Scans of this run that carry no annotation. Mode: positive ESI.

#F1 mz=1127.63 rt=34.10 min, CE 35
1127.63 (10000)
429.37 (4526)

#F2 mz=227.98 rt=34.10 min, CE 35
187.01 (10000)
135.09 (2917)
191.97 (1289)
228.04 (941)

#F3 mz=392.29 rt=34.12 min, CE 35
279.45 (10000)
166.79 (4067)
280.27 (2688)
350.93 (1835)
148.99 (1426)
150.04 (972)
310.43 (908)
374.91 (815)
165.18 (681)
259.02 (636)
223.34 (443)
329.42 (352)
373.56 (292)

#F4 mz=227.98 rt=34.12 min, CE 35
186.91 (10000)
121.23 (446)
125.05 (446)
183.18 (293)

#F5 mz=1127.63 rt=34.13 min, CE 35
651.47 (10000)
539.21 (9907)

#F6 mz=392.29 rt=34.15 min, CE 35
148.82 (10000)
166.86 (5894)
280.03 (5327)
278.90 (3618)
149.89 (2981)
368.32 (2198)
361.38 (2084)
374.07 (1825)
310.96 (1565)
167.99 (1431)
259.88 (1294)
113.82 (1073)
260.72 (748)
392.03 (570)

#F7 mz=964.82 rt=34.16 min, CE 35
314.35 (10000)
892.57 (3379)

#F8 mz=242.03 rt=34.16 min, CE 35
200.97 (10000)
210.12 (1478)
139.81 (678)
224.33 (361)

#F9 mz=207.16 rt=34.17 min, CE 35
151.04 (10000)
133.09 (4800)
145.06 (3645)
189.00 (1776)
88.85 (1204)
101.23 (1051)
122.94 (918)
107.05 (811)
85.15 (385)
192.18 (263)
163.66 (255)

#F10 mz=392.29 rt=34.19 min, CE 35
279.69 (10000)
261.22 (3687)
148.96 (2537)
149.95 (2466)
168.15 (1390)
321.08 (718)
357.32 (627)
167.03 (544)
259.09 (386)
145.02 (385)
280.36 (354)

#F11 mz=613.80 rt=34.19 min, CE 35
594.95 (10000)
577.22 (6592)

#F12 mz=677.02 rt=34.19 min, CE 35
661.46 (10000)

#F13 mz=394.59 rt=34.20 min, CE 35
349.43 (10000)
347.94 (9688)
377.68 (9609)
293.21 (5054)

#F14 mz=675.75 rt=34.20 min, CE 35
557.95 (10000)

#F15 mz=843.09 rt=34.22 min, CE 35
677.18 (10000)

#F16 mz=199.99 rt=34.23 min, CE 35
158.94 (10000)
157.57 (622)
182.25 (523)
112.26 (510)
79.05 (380)
114.17 (324)
81.86 (236)
81.12 (235)
121.99 (211)

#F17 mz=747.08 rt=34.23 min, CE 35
735.58 (10000)
668.70 (6035)
525.28 (1151)

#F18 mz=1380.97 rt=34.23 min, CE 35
1039.59 (10000)
803.78 (8354)
1051.06 (7861)

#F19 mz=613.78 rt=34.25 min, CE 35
603.25 (10000)
514.16 (6323)
415.33 (5317)
407.25 (3098)
567.06 (992)
373.72 (980)
455.06 (979)

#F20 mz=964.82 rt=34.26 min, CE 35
928.65 (10000)

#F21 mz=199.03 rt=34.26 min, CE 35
158.04 (10000)
110.80 (7700)
180.53 (6909)
120.88 (4888)
175.96 (4209)
98.01 (2751)
123.87 (2363)
163.31 (2158)
96.82 (1791)
183.19 (1459)
68.82 (1329)
125.30 (1178)
80.81 (1161)
107.34 (1134)
70.62 (811)
135.11 (793)
101.13 (718)
82.98 (716)

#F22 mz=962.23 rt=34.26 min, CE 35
943.82 (10000)
372.52 (9150)
825.12 (1404)

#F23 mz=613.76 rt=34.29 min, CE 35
595.94 (10000)
586.95 (6699)
455.16 (6069)
513.52 (4104)

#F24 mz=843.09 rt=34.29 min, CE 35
739.69 (10000)
787.79 (5312)
446.56 (4404)
784.85 (3953)

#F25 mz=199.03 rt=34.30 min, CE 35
157.95 (10000)
69.07 (3984)
97.09 (3726)
181.01 (3721)
113.92 (3535)
109.00 (3337)
138.92 (3245)
107.17 (2983)
98.83 (2456)
123.10 (2316)
128.18 (1879)
163.13 (1265)
125.01 (1199)
143.15 (1193)
81.14 (1077)
128.97 (1072)

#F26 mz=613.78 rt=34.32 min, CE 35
269.21 (10000)
233.02 (7554)
539.00 (4417)
498.85 (3794)
524.91 (2527)
519.07 (1580)

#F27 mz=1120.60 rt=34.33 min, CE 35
1038.71 (10000)

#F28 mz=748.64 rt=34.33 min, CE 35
265.52 (10000)

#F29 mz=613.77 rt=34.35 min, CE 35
432.89 (10000)
597.22 (8481)
489.98 (6055)

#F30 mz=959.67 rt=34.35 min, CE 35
893.22 (10000)
832.78 (3162)
815.08 (1918)

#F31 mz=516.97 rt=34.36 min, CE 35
366.23 (10000)

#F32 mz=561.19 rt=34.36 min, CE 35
147.82 (10000)

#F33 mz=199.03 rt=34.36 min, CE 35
157.91 (10000)
181.23 (4792)
83.03 (2681)
106.84 (2386)
171.09 (1960)
180.34 (1763)
100.12 (1589)
68.86 (1553)
134.62 (1395)
135.59 (1388)
110.35 (1287)
142.36 (1284)
125.04 (1221)
136.89 (1069)
70.89 (970)
96.93 (910)
97.87 (854)
123.18 (726)
141.25 (712)
129.12 (517)
153.06 (480)
92.03 (456)
99.06 (418)
83.90 (387)
162.14 (357)
93.33 (327)
163.05 (326)
85.06 (296)

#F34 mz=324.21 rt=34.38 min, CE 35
268.20 (10000)

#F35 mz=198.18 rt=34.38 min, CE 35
82.99 (10000)
127.87 (9775)
156.65 (9243)
99.87 (6772)
95.09 (5684)
93.01 (5044)
121.18 (4812)
70.05 (4048)
180.89 (3794)
73.90 (3479)
106.82 (3372)
96.76 (3013)
81.08 (2830)
125.06 (2698)
163.07 (2257)
71.15 (2253)
67.00 (1580)
102.12 (1307)
111.00 (1174)

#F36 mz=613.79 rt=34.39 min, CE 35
397.03 (10000)

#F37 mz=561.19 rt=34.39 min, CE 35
497.11 (10000)

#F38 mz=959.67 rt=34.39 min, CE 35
741.03 (10000)

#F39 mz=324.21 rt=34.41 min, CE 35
268.21 (10000)
212.05 (321)

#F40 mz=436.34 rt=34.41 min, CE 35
391.17 (10000)
414.02 (2217)
307.18 (453)
256.98 (382)
347.74 (325)
392.13 (296)
375.17 (268)

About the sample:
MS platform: LTQ-FT (Thermo Fisher Scientific)
This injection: a blank or control run
Study: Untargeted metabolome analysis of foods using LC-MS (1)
